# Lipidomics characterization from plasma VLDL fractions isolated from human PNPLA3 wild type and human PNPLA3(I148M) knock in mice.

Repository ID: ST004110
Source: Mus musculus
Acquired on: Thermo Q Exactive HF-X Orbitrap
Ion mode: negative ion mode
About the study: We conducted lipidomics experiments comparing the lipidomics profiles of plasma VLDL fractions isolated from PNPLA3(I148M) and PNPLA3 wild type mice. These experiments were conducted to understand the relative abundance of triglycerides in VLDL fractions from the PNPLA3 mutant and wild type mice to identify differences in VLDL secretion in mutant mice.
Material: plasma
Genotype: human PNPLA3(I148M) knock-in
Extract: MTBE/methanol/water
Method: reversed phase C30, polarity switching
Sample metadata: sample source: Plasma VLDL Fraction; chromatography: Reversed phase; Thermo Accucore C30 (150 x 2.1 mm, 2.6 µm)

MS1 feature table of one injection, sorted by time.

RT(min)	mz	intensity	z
1.54	249.2139	6.4e4	-
1.54	610.8426	5.4e4	-
1.55	249.0043	1.9e5	-
1.57	248.9448	1.8e5	-
1.58	225.7956	1.1e5	-
1.58	204.9565	6.4e4	-
1.58	249.0148	5.2e4	-
1.61	249.9640	5.8e4	-
1.63	293.1401	7.3e4	-
1.64	265.0714	8.9e4	-
1.64	239.0672	6.1e4	-
1.66	265.1481	1.6e5	-
1.66	289.0876	1.2e5	-
1.70	540.9239	5.0e4	-
1.72	256.9554	1.4e5	-
1.73	217.8653	1.7e5	-
1.73	236.9296	1.0e5	-
1.73	248.7300	7.7e4	-
1.73	230.0414	5.7e4	-
1.73	331.9732	5.4e4	-
1.76	492.8559	5.2e4	-
1.76	481.9240	4.9e4	-
1.78	212.9789	5.3e4	-
1.78	556.8711	4.8e4	-
1.79	529.1297	5.1e4	-
1.82	249.0020	1.6e5	-
1.85	446.9062	6.0e4	-
1.85	522.9106	5.8e4	-
1.85	212.9648	5.7e4	-
1.91	380.9312	8.3e4	-
1.91	508.8939	4.8e4	-
1.92	239.9029	5.0e4	-
1.95	249.0072	2.0e5	-
1.95	247.1056	5.5e4	-
1.97	248.9450	1.7e5	-
1.97	248.8288	5.8e4	-
1.98	222.8976	9.9e4	-
1.98	514.9216	6.3e4	-
1.98	844.9479	5.3e4	-
2.01	247.7950	5.1e4	-
2.06	481.9236	5.5e4	-
2.09	283.1918	7.8e4	-
2.10	362.8761	9.8e4	-
2.10	356.9140	5.7e4	-
2.10	490.8589	4.8e4	-
2.12	224.9532	9.5e4	-
2.12	230.9559	9.2e4	-
2.13	232.9316	1.7e5	-
2.13	250.9810	1.4e5	-
2.13	285.9092	1.1e5	-
2.13	239.9030	8.6e4	-
2.13	260.9161	7.1e4	-
2.13	335.8918	5.5e4	-
2.13	258.9165	5.4e4	-
2.13	590.8984	5.0e4	-
2.15	248.9496	1.2e5	-
2.15	229.0508	6.0e4	-
2.15	656.8226	5.5e4	-
2.16	249.0039	1.6e5	-
2.16	390.8218	6.2e4	-
2.18	349.8732	7.7e4	-
2.22	357.9046	9.6e4	-
2.22	460.8919	5.3e4	-
2.24	227.0281	7.2e4	-
2.27	624.8580	5.3e4	-
2.28	248.9407	1.8e5	-
2.28	249.0145	7.7e4	-
2.28	304.9145	7.0e4	-
2.28	229.0080	6.4e4	-
2.28	550.9451	5.8e4	-
2.28	253.0825	4.9e4	-
2.30	378.9330	1.6e5	-
2.30	844.9481	6.3e4	-
2.30	492.8562	4.9e4	-
2.31	656.8220	5.2e4	-
2.33	249.2142	6.1e4	-
2.35	243.0603	4.9e4	-
2.36	248.9495	1.5e5	-
2.36	356.8882	6.5e4	-
2.36	204.9565	6.5e4	-
2.38	346.9969	6.1e4	-
2.44	456.8981	4.8e4	-
2.45	331.9731	6.9e4	-
2.45	248.8309	6.0e4	-
2.45	602.8528	5.1e4	-
2.47	248.9449	1.7e5	-
2.47	327.1808	4.9e4	-
2.48	225.9083	1.6e5	-
2.48	390.8718	1.1e5	-
2.48	239.9030	1.1e5	-
2.48	227.9063	9.9e4	-
2.48	250.9807	7.1e4	-
2.48	210.8976	5.9e4	-
2.50	224.9506	1.0e5	-
2.53	485.1398	1.3e5	-
2.53	610.8424	6.5e4	-
2.53	248.7301	6.3e4	-
2.53	624.8583	5.0e4	-
2.59	262.9895	4.9e4	-
2.60	249.0047	1.8e5	-
2.62	224.9540	9.0e4	-
2.65	458.8944	7.8e4	-
2.65	219.0984	7.5e4	-
2.65	297.1533	5.2e4	-
2.66	248.9406	2.0e5	-
2.66	249.0017	1.4e5	-
2.66	226.8007	5.4e4	-
2.68	235.9192	6.3e4	-
2.68	582.9090	5.0e4	-
2.69	304.9144	5.3e4	-
2.77	249.2138	5.1e4	-
2.78	486.9520	5.1e4	-
2.80	248.7301	7.8e4	-
2.80	249.0144	4.8e4	-
2.83	250.9806	7.1e4	-
2.83	481.9237	6.5e4	-
2.83	242.1763	5.2e4	-
2.84	247.1054	6.0e4	-
2.84	522.9100	5.2e4	-
2.86	229.0080	7.0e4	-
2.87	508.8934	6.4e4	-
2.87	229.0508	5.8e4	-
2.87	582.9082	5.5e4	-
2.89	248.8279	6.9e4	-
2.92	540.9236	5.7e4	-
2.93	272.8987	7.0e4	-
2.93	356.8881	6.4e4	-
2.98	339.2003	2.0e5	1
2.99	249.0025	2.0e5	-
2.99	348.8583	1.1e5	-
2.99	392.8198	8.2e4	-
2.99	356.9141	7.0e4	-
2.99	610.8425	6.7e4	-
3.04	250.1602	5.6e4	-
3.08	844.9477	6.4e4	-
3.09	248.7302	8.0e4	-
3.09	242.1765	6.1e4	-
3.11	248.9493	1.6e5	-
3.11	262.9895	5.2e4	-
3.12	226.8008	5.4e4	-
3.14	250.9805	6.1e4	-
3.14	248.8260	5.4e4	-
3.15	550.9449	8.1e4	-
3.15	506.8724	4.9e4	-
3.17	244.0553	6.6e4	-
3.18	576.8826	6.0e4	-
3.18	239.9029	5.4e4	-
3.21	219.0984	6.4e4	-
3.21	346.9969	5.9e4	-
3.23	248.9405	2.0e5	-
3.23	249.9638	6.2e4	-
3.29	556.8714	6.0e4	-
3.29	534.8669	5.0e4	-
3.30	249.0074	1.7e5	-
3.32	224.9521	1.0e5	-
3.32	602.8542	9.1e4	-
3.32	304.9144	6.3e4	-
3.33	356.9141	6.0e4	-
3.33	335.8916	5.7e4	-
3.33	371.1187	5.7e4	-
3.35	249.0027	1.7e5	-
3.35	248.9394	1.6e5	-
3.35	641.3783	9.3e4	-
3.35	652.8285	8.7e4	-
3.36	513.3695	1.1e5	1
3.36	383.0802	6.8e4	-
3.36	249.1189	6.7e4	-
3.38	658.8196	7.4e4	-
3.38	638.8129	6.6e4	-
3.38	262.9896	5.8e4	-
3.38	242.1765	5.7e4	-
3.39	339.9045	1.7e5	-
3.39	390.8219	6.2e4	-
3.39	272.8988	5.6e4	-
3.39	316.0962	5.2e4	-
3.41	238.0080	1.3e5	-
3.41	642.8071	8.5e4	-
3.41	212.9789	5.4e4	-
3.41	506.8723	5.2e4	-
3.42	554.9390	5.3e4	-
3.44	362.8759	6.2e4	-
3.45	616.8697	6.9e4	-
3.45	248.8265	6.0e4	-
3.48	224.9497	9.6e4	-
3.50	343.9953	6.3e4	-
3.50	561.8785	6.2e4	-
3.51	248.7301	1.0e5	-
3.51	586.8379	6.4e4	-
3.53	484.3324	7.6e4	-
3.54	249.0059	2.1e5	-
3.54	248.9448	2.1e5	-
3.54	371.1190	5.8e4	-
3.54	356.8881	5.8e4	-
3.56	247.1053	7.2e4	-
3.56	249.9633	5.0e4	-
3.57	346.9968	7.1e4	-
3.57	294.9539	6.0e4	-
3.57	634.8809	5.8e4	-
3.59	304.9146	5.0e4	-
3.60	728.4370	6.8e4	-
